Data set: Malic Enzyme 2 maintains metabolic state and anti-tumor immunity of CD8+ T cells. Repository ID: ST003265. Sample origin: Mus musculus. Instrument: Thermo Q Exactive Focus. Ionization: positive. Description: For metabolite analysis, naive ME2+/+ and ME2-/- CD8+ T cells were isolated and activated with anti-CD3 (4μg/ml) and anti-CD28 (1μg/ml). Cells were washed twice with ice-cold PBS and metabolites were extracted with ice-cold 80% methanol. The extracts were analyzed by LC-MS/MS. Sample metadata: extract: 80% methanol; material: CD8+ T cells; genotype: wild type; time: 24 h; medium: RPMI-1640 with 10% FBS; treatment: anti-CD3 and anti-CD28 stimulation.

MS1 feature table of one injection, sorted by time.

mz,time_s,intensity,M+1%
125.107,653,3.1e5,-
194.022,653,2.5e5,-
772.274,653,1.4e5,-
248.026,653,1.3e5,-
173.078,653,1.3e5,-
204.996,654,2.9e5,-
156.042,655,8.0e5,-
137.071,655,1.2e5,-
74.096,656,2.4e6,6
150.058,656,1.4e6,6
316.982,656,3.0e5,-
87.092,656,1.9e5,-
104.053,656,1.7e5,-
240.095,656,1.7e5,-
194.122,656,1.4e5,-
338.163,656,1.2e5,-
118.089,657,5.3e5,-
204.996,657,2.8e5,-
118.104,657,2.2e5,-
118.091,657,1.7e5,-
170.129,657,1.6e5,-
71.060,657,1.1e5,-
204.123,657,1.5e6,11
144.982,657,7.7e5,-
144.102,657,5.0e5,-
166.084,657,1.3e5,-
156.042,658,1.4e6,5
128.953,658,1.3e6,-
203.053,658,1.2e6,8
171.149,658,1.1e6,-
257.147,658,7.4e5,-
200.176,658,4.2e5,-
235.165,658,3.3e5,-
246.134,658,1.9e5,-
234.918,658,1.9e5,-
216.054,658,1.6e5,-
105.996,658,1.3e5,-
247.176,659,3.5e5,-
112.087,659,3.3e5,-
70.065,659,2.7e5,-
99.092,660,1.1e6,5
130.097,660,9.3e5,-
118.084,660,6.1e5,-
86.096,660,5.3e5,-
74.071,660,4.0e5,-
119.083,660,2.5e5,-
191.150,660,1.1e5,-
144.927,661,3.9e5,-
192.978,661,1.1e5,-
128.953,662,1.5e6,-
88.076,662,9.2e5,-
73.076,662,1.2e5,-
99.092,663,8.4e5,6
97.076,663,2.0e5,-
72.081,664,2.0e6,-
115.087,664,1.4e5,-
86.071,664,1.2e5,-
182.081,666,5.2e5,-
176.139,666,4.1e5,-
139.087,666,1.1e5,-
142.035,667,1.3e6,-
179.035,671,1.4e6,5
444.379,671,3.5e5,-
362.929,671,1.6e5,-
396.395,671,1.4e5,-
164.007,671,1.3e5,-
142.035,672,1.4e6,-
162.009,672,2.5e5,-
388.317,672,1.6e5,29
141.102,672,1.3e5,-
296.957,674,2.0e5,-
244.932,674,1.9e5,-
140.006,674,1.6e5,-
268.893,674,1.2e5,-
202.921,675,1.5e5,-
226.988,675,1.5e5,-
220.971,676,6.1e5,-
302.974,676,4.9e5,-
162.929,676,1.4e5,-
98.975,677,2.3e6,-
445.375,678,2.8e5,-
286.943,678,2.5e5,-
136.076,678,1.6e5,-
389.312,678,1.6e5,-
460.963,678,1.2e5,-
177.134,678,1.1e5,-
128.954,679,1.3e6,-
204.996,679,3.2e5,-
180.030,679,2.4e5,-
183.024,679,1.7e5,-
125.107,680,2.0e6,8
502.974,680,1.7e5,-
188.176,681,2.2e6,-
142.134,681,1.9e6,10
186.995,681,1.7e6,-
338.968,681,6.4e5,10
85.076,681,3.0e5,-
368.946,681,1.7e5,-
322.990,681,1.6e5,-
196.004,681,1.1e5,-
297.991,682,6.5e5,-
204.940,682,2.6e5,-
378.960,682,1.9e5,-
255.980,682,1.3e5,-
128.954,683,1.2e6,-
138.968,683,4.1e5,-
165.001,683,1.5e5,-
72.081,684,1.4e6,-
360.958,685,1.9e5,-
181.982,685,1.8e5,-
381.914,685,1.2e5,-
141.005,686,7.6e5,-
199.039,686,7.0e5,-
158.996,686,3.6e5,-
426.987,686,2.8e5,-
237.944,686,1.5e5,-
142.035,687,1.6e6,-
148.004,687,1.5e6,-
74.096,687,7.4e5,-
222.055,687,3.0e5,-
375.897,687,1.3e5,-
187.945,687,3.4e5,-
241.049,687,2.9e5,-
157.017,687,1.3e5,-
323.040,687,1.2e5,-
218.033,688,5.3e5,-
184.045,688,5.3e5,-
176.023,688,4.5e5,-
177.007,688,4.4e5,-
318.113,688,3.2e5,-
316.002,688,2.5e5,-
160.045,688,2.2e5,-
256.965,688,2.1e5,-
309.926,688,1.6e5,-
379.994,688,1.4e5,-
139.998,688,1.3e5,-
169.986,689,2.1e6,-
327.975,689,3.5e5,-
203.961,689,2.2e5,-
181.982,689,1.5e5,-
229.994,689,1.5e5,-
196.918,689,1.5e5,-
189.018,689,1.1e5,-
204.995,690,7.3e5,-
420.971,690,4.4e5,17
223.006,690,3.7e5,-
310.965,690,2.2e5,-
351.936,690,1.4e5,-
200.023,691,2.1e6,-
245.972,691,5.7e5,-
285.964,691,2.6e5,-
106.114,691,1.7e5,-
269.933,691,1.4e5,-
367.967,691,1.3e5,-
416.930,691,1.2e5,-
182.081,692,1.1e6,10
105.104,692,5.2e5,-
165.054,692,2.8e5,-
350.958,692,1.4e5,-
154.977,692,1.4e5,-
104.101,692,1.3e5,-
392.968,692,1.2e5,-
169.986,693,2.3e6,4
72.081,693,1.9e6,-
179.994,693,1.3e5,-
188.176,694,1.2e6,-
122.081,694,9.2e5,-
199.039,695,5.6e5,-
246.022,695,3.9e5,-
207.028,695,1.1e5,-
125.107,696,2.3e6,-
104.109,696,9.2e5,-
104.093,696,3.9e5,-
104.110,696,3.8e5,-
104.111,696,2.4e5,-
181.982,696,1.8e5,-
195.996,696,1.3e5,-
269.044,696,1.1e5,-
126.026,696,1.1e5,-
128.953,697,1.0e6,-
84.081,697,3.2e5,-
129.102,697,2.3e5,-
174.014,697,1.9e5,-
321.010,697,1.6e5,-
186.995,698,1.5e6,-
335.106,698,1.2e5,-
204.995,699,4.8e5,-
200.176,699,2.7e5,-
126.019,699,1.6e5,-
231.074,699,1.1e5,-
125.107,700,2.4e6,9
188.176,701,1.3e6,-
158.165,701,1.2e6,-
128.953,701,1.1e6,-
74.096,701,8.5e5,-
171.076,701,5.4e5,-
134.081,701,4.3e5,-
117.139,701,2.7e5,-
323.133,701,1.4e5,-
194.122,702,1.5e6,-
315.943,702,2.0e5,-
254.963,702,1.8e5,-
127.021,702,1.7e5,-
435.980,702,1.6e5,-
275.950,702,1.5e5,-
175.108,702,1.1e5,-
344.032,703,4.3e5,11
420.015,703,4.0e5,-
185.960,703,3.5e5,-
209.978,703,3.0e5,-
216.103,703,2.5e5,-
332.956,703,2.3e5,-
143.048,703,2.2e5,-
398.033,703,2.2e5,-
457.962,703,2.0e5,-
604.958,703,1.4e5,-
545.030,703,1.2e5,-
374.941,703,1.1e5,-
316.982,704,1.2e6,-
463.979,704,6.0e5,-
251.036,704,4.2e5,-
441.997,704,3.7e5,-
295.000,704,2.9e5,-
610.976,704,2.6e5,-
422.947,704,1.7e5,-
469.047,704,1.7e5,-
193.113,704,1.3e5,-
318.978,704,1.3e5,-
475.064,704,1.1e5,-
117.102,705,1.3e6,-
262.165,705,6.2e5,12
199.119,705,3.7e5,-
108.011,705,2.8e5,-
356.975,705,2.5e5,-
491.029,705,2.2e5,-
588.994,705,1.4e5,-
548.957,705,1.3e5,-
141.066,706,1.1e6,-
88.076,706,9.6e5,-
350.049,706,4.5e5,-
251.989,706,2.9e5,-
401.960,706,2.4e5,-
221.101,706,2.0e5,-
194.115,706,1.9e5,-
171.982,706,1.6e5,-
193.124,706,1.4e5,-
97.076,707,2.3e5,-
233.063,707,2.1e5,-
239.106,707,1.7e5,-
218.113,707,1.4e5,-
139.098,707,1.1e5,-
162.050,708,3.1e5,-
773.275,708,1.1e5,-
251.124,709,3.1e5,-
294.956,709,1.3e5,-
193.121,710,1.8e5,-
123.055,710,1.6e5,-
245.149,711,1.3e5,-
229.155,712,1.6e6,14
198.025,712,1.0e6,-
205.120,712,4.9e5,-
182.048,712,1.3e5,-
352.246,712,1.2e5,-
180.999,712,1.2e5,-
847.293,712,1.2e5,-
85.028,713,1.2e6,-
204.056,713,1.1e6,-
204.165,713,2.9e5,-
301.141,713,2.8e5,21
241.989,713,1.5e5,-
336.326,713,1.3e5,-
611.185,713,1.2e5,-
128.953,714,1.8e6,-
188.176,714,1.1e6,-
145.049,714,8.6e5,8
172.133,714,1.6e5,-
329.041,714,1.6e5,-
226.105,715,2.2e6,13
85.028,715,1.6e6,-
171.149,715,1.1e6,-
167.031,715,5.0e5,-
289.049,715,4.6e5,-
202.960,715,2.7e5,-
144.102,715,2.0e5,-
320.065,715,1.5e5,-
205.120,716,7.6e5,11
217.104,716,1.6e5,-
240.999,716,1.3e5,-
352.321,716,1.2e5,-
204.117,717,1.3e6,-
204.133,717,3.1e5,-
204.084,717,2.9e5,-
128.953,718,2.0e6,-
149.023,718,7.1e5,-
221.042,718,1.9e5,-
425.214,718,1.6e5,-
122.077,718,1.3e5,-
171.149,719,9.6e5,-
85.028,719,8.9e5,-
147.113,719,1.3e5,-
308.055,720,4.2e5,-
325.081,720,2.4e5,-
352.018,720,1.9e5,-
282.120,721,4.6e5,-
330.037,721,2.3e5,-
262.201,721,1.5e5,-
281.054,722,1.2e5,-
86.060,723,4.4e5,-
241.155,724,2.1e6,14
144.063,724,1.1e6,-
70.065,724,7.6e5,-
227.050,724,2.5e5,-
301.021,724,2.0e5,-
203.047,724,1.8e5,-
385.131,724,1.7e5,-
459.102,724,1.7e5,-
158.012,725,2.4e6,-
279.039,725,1.4e6,12
158.165,725,1.2e6,-
188.176,726,1.0e6,-
171.149,726,9.4e5,-
263.061,726,4.0e5,-
228.098,726,2.5e5,-
165.013,726,2.1e5,-
399.081,726,2.0e5,-
199.169,726,1.2e5,-
297.049,726,1.1e5,-
203.046,727,1.8e5,-
339.060,727,1.4e5,-
130.086,727,1.1e5,-
125.107,728,1.1e6,-
122.077,728,4.2e5,-
122.099,728,3.2e5,-
200.020,728,2.5e5,-
242.953,728,1.5e5,-
329.159,728,1.2e5,-
180.087,728,1.2e5,-
280.070,728,1.1e5,-
122.078,729,7.3e5,-
225.034,729,7.2e5,-
122.085,729,5.3e5,-
122.062,729,3.7e5,-
264.013,729,1.5e5,-
135.003,729,1.5e5,-
261.076,729,1.5e5,-
173.078,729,1.5e5,-
329.316,729,1.4e5,-
238.060,729,1.3e5,-
242.031,730,8.5e5,8
204.072,730,4.5e5,-
251.141,730,4.2e5,-
324.126,730,2.8e5,-
226.054,730,2.2e5,-
302.052,730,1.5e5,-
274.274,730,1.4e5,-
344.098,730,1.3e5,-
362.073,730,1.3e5,-
119.085,730,1.3e5,-
187.108,730,1.3e5,-
287.106,730,1.2e5,-
220.049,731,1.7e6,7
158.165,731,1.3e6,-
281.102,731,8.5e5,10
206.072,731,4.4e5,-
265.124,731,3.3e5,-
273.123,731,2.5e5,-
341.123,731,2.4e5,-
400.112,731,1.8e5,-
201.055,731,1.4e5,-
166.045,731,1.4e5,-
189.970,731,1.2e5,-
123.078,732,6.3e5,-
303.084,732,1.6e5,-
846.292,732,1.6e5,-
317.079,732,1.3e5,-
142.117,732,1.1e5,-
332.112,733,2.7e5,-
405.098,733,2.2e5,-
98.071,733,1.9e5,-
264.087,733,1.8e5,-
245.006,733,1.7e5,-
225.029,733,1.6e5,-
358.368,734,1.9e5,-
242.105,734,1.8e5,-
141.113,735,9.4e5,-
231.145,735,2.4e5,-
261.011,735,1.3e5,-
345.989,735,1.1e5,-
174.124,736,4.2e5,-
198.097,736,2.9e5,-
385.120,736,1.7e5,-
158.092,736,1.7e5,-
288.030,736,1.5e5,-
203.059,737,2.7e5,-
186.058,738,2.6e5,-
219.026,739,1.1e6,-
244.079,739,8.7e5,11
462.076,739,1.1e5,-
160.034,739,1.2e6,8
430.161,739,2.4e5,-
